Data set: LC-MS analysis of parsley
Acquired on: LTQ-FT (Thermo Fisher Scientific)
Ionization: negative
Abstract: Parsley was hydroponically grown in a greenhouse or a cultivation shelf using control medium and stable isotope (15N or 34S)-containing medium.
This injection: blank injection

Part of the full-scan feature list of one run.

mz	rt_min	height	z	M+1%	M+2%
690.649	87.09	1.7e3	-	-	-
552.525	87.09	1.5e3	-	-	-
442.022	87.09	1.4e3	-	-	-
850.024	87.09	1.3e3	-	-	-
1078.768	87.09	1.1e3	-	-	-
920.856	87.09	9.4e2	-	-	-
502.297	87.09	9.1e2	-	-	-
650.050	87.14	1.0e3	-	-	-
581.618	87.20	2.1e3	-	-	-
736.710	87.20	1.4e3	-	-	-
794.477	87.20	1.2e3	-	-	-
419.244	87.20	8.4e2	-	-	-
526.203	87.24	1.7e3	-	-	-
484.365	87.24	9.9e2	-	-	-
560.978	87.24	9.2e2	-	-	-
408.268	87.30	8.2e2	-	-	-
526.192	87.40	2.2e3	-	-	-
581.578	87.46	1.8e3	-	-	-
480.439	87.51	1.5e3	-	-	-
736.658	87.51	1.4e3	-	-	-
408.269	87.51	9.3e2	-	-	-
480.420	87.51	8.1e2	2	50	-
1104.983	87.56	1.3e3	-	-	-
650.005	87.61	2.3e3	-	-	-
526.197	87.61	2.3e3	-	-	-
480.442	87.61	1.7e3	-	-	-
613.894	87.61	1.7e3	-	-	-
736.670	87.61	1.6e3	-	-	-
552.506	87.61	1.3e3	-	-	-
581.584	87.67	2.5e3	-	-	-
581.573	87.72	2.0e3	-	-	-
649.988	87.72	2.0e3	-	-	-
526.183	87.72	2.0e3	-	-	-
480.431	87.72	1.5e3	-	-	-
552.496	87.72	1.3e3	-	-	-
552.519	87.82	1.2e3	-	-	-
383.281	87.88	2.5e3	-	-	-
690.630	87.88	1.4e3	-	-	-
408.269	87.88	1.1e3	-	-	-
442.004	87.88	8.8e2	-	-	-
484.365	87.94	1.9e3	1	34	-
850.001	88.00	1.1e3	-	-	-
1381.222	88.05	1.6e3	-	-	-
526.204	88.10	2.3e3	-	-	-
480.448	88.10	1.8e3	-	-	-
736.677	88.10	1.6e3	-	-	-
690.636	88.10	1.5e3	-	-	-
552.513	88.10	1.3e3	-	-	-
442.014	88.10	1.0e3	-	-	-
295.228	88.15	3.1e3	1	19	-
581.614	88.21	1.9e3	-	-	-
650.038	88.21	1.7e3	-	-	-
526.222	88.21	1.7e3	-	-	-
526.231	88.21	1.3e3	-	-	-
581.624	88.21	1.1e3	-	-	-
375.294	88.26	1.1e3	-	-	-
339.236	88.26	9.5e2	-	-	-
526.216	88.31	2.6e3	-	-	-
736.695	88.31	1.8e3	-	-	-
631.965	88.36	1.8e3	-	-	-
480.432	88.42	1.5e3	-	-	-
613.874	88.47	1.6e3	-	-	-
736.660	88.47	1.4e3	-	-	-
526.171	88.47	9.7e2	-	-	-
480.441	88.52	1.4e3	-	-	-
251.072	88.52	1.3e3	-	-	-
736.671	88.57	1.7e3	-	-	-
408.312	88.57	9.8e2	-	-	-
526.189	88.63	1.9e3	-	-	-
408.269	88.63	1.2e3	-	-	-
552.497	88.63	1.0e3	-	-	-
285.029	88.68	9.3e2	-	-	-
299.260	88.68	8.4e2	-	-	-
327.254	88.73	3.0e3	1	21	-
409.261	88.73	8.3e2	-	-	-
650.007	88.94	2.3e3	-	-	-
526.196	88.94	2.3e3	-	-	-
480.443	88.94	1.9e3	-	-	-
690.628	88.94	1.5e3	-	-	-
1104.986	88.94	1.3e3	-	-	-
442.008	88.94	1.1e3	-	-	-
920.832	88.94	8.2e2	-	-	-
1381.216	88.99	1.6e3	-	-	-
502.279	88.99	8.3e2	-	-	-
1004.536	89.10	9.2e2	-	-	-
736.689	89.15	1.6e3	-	-	-
690.647	89.15	1.6e3	-	-	-
502.292	89.15	8.6e2	-	-	-
581.611	89.25	2.9e3	-	-	-
650.032	89.25	2.7e3	-	-	-
1381.258	89.25	1.7e3	-	-	-
480.462	89.25	1.6e3	-	-	-
1105.020	89.25	1.6e3	-	-	-
524.194	89.25	1.4e3	-	-	-
442.027	89.25	1.2e3	-	-	-
409.276	89.25	8.8e2	-	-	-
490.130	89.25	8.2e2	-	-	-
1078.768	89.30	2.8e3	1	62	39
1088.796	89.30	2.8e3	1	80	30
794.477	89.30	2.6e3	1	45	29
854.489	89.30	2.6e3	1	51	-
920.850	89.30	8.3e2	-	-	-
570.199	89.30	8.0e2	-	-	-
552.507	89.40	1.5e3	-	-	-
251.072	89.40	1.2e3	-	-	-
409.269	89.40	1.1e3	-	-	-
581.599	89.45	2.8e3	-	-	-
526.210	89.45	2.5e3	-	-	-
442.012	89.45	1.3e3	-	-	-
850.013	89.45	1.2e3	-	-	-
1004.561	89.45	1.1e3	-	-	-
789.297	89.45	8.7e2	-	-	-
581.590	89.50	2.6e3	-	-	-
526.202	89.50	2.4e3	-	-	-
381.232	89.50	1.9e3	-	-	-
480.446	89.50	1.9e3	-	-	-
502.284	89.50	8.8e2	-	-	-
444.973	89.50	8.8e2	-	-	-
480.436	89.56	1.8e3	-	-	-
526.222	89.61	1.6e3	-	-	-
467.233	89.61	1.4e3	-	-	-
613.921	89.61	1.2e3	-	-	-
480.456	89.61	9.8e2	-	-	-
442.023	89.61	9.1e2	-	-	-
1381.254	89.66	1.6e3	-	-	-
650.021	89.71	2.4e3	-	-	-
736.689	89.71	1.8e3	-	-	-
613.910	89.71	1.7e3	-	-	-
480.454	89.71	1.7e3	-	-	-
850.022	89.71	1.4e3	-	-	-
834.522	89.71	9.6e2	-	-	-
581.617	89.76	9.2e2	-	-	-
330.980	89.76	8.5e2	-	-	-
1008.954	89.81	8.5e2	-	-	-
1381.212	89.92	1.5e3	-	-	-
736.673	89.92	1.5e3	-	-	-
850.001	89.92	1.2e3	-	-	-
650.007	89.97	2.2e3	-	-	-
690.625	89.97	1.5e3	-	-	-
1004.531	89.97	1.1e3	-	-	-
581.560	90.02	1.2e3	-	-	-
650.015	90.07	2.6e3	-	-	-
526.205	90.07	2.3e3	-	-	-
480.450	90.13	2.2e3	-	-	-
1078.769	90.13	1.5e3	-	-	-
855.491	90.13	1.3e3	-	-	-
251.072	90.13	1.3e3	-	-	-
442.016	90.13	1.2e3	-	-	-
1227.768	90.13	9.2e2	-	-	-
408.269	90.18	1.5e3	-	-	-
385.296	90.23	1.0e3	-	-	-
736.686	90.33	1.7e3	-	-	-
311.223	90.39	8.2e2	-	-	-
481.365	90.44	2.2e3	1	25	-
610.975	90.44	9.3e2	-	-	-
353.270	90.49	1.2e3	-	-	-
371.281	90.55	1.1e3	-	-	-
1104.984	90.60	1.2e3	-	-	-
411.312	90.60	8.4e2	-	-	-
613.899	90.65	2.1e3	-	-	-
552.510	90.65	1.5e3	-	-	-
850.004	90.65	1.4e3	-	-	-
1004.549	90.65	1.1e3	-	-	-
334.859	90.65	8.4e2	-	-	-
690.634	90.70	1.6e3	-	-	-
1381.210	90.70	1.6e3	-	-	-
477.326	90.70	1.3e3	-	-	-
526.172	90.75	2.2e3	-	-	-
507.274	90.80	8.6e2	-	-	-
581.573	90.85	2.6e3	-	-	-
526.186	90.85	2.5e3	-	-	-
649.992	90.85	2.3e3	-	-	-
736.656	90.85	2.1e3	-	-	-
613.879	90.85	1.9e3	-	-	-
849.984	90.85	1.2e3	-	-	-
502.270	90.85	8.4e2	-	-	-
690.616	90.90	1.7e3	-	-	-
1104.961	90.90	1.5e3	-	-	-
359.263	90.90	1.4e3	-	-	-
1004.513	90.90	1.0e3	-	-	-
581.558	90.95	2.7e3	-	-	-
649.975	90.95	2.3e3	-	-	-
613.866	90.95	1.9e3	-	-	-
480.419	90.95	1.7e3	-	-	-
736.634	90.95	1.7e3	-	-	-
441.985	90.95	1.1e3	-	-	-
409.247	90.95	1.0e3	-	-	-
794.477	91.00	1.8e3	-	-	-
581.565	91.06	2.7e3	-	-	-
526.179	91.06	2.4e3	-	-	-
480.427	91.06	1.9e3	-	-	-
690.604	91.06	1.6e3	-	-	-
552.492	91.06	1.4e3	-	-	-
441.992	91.06	1.2e3	-	-	-
381.030	91.06	9.1e2	-	-	-
409.255	91.11	9.2e2	-	-	-
613.887	91.16	1.5e3	-	-	-
313.239	91.21	1.5e3	-	-	-
441.998	91.21	1.2e3	-	-	-
786.444	91.26	2.0e3	-	-	-
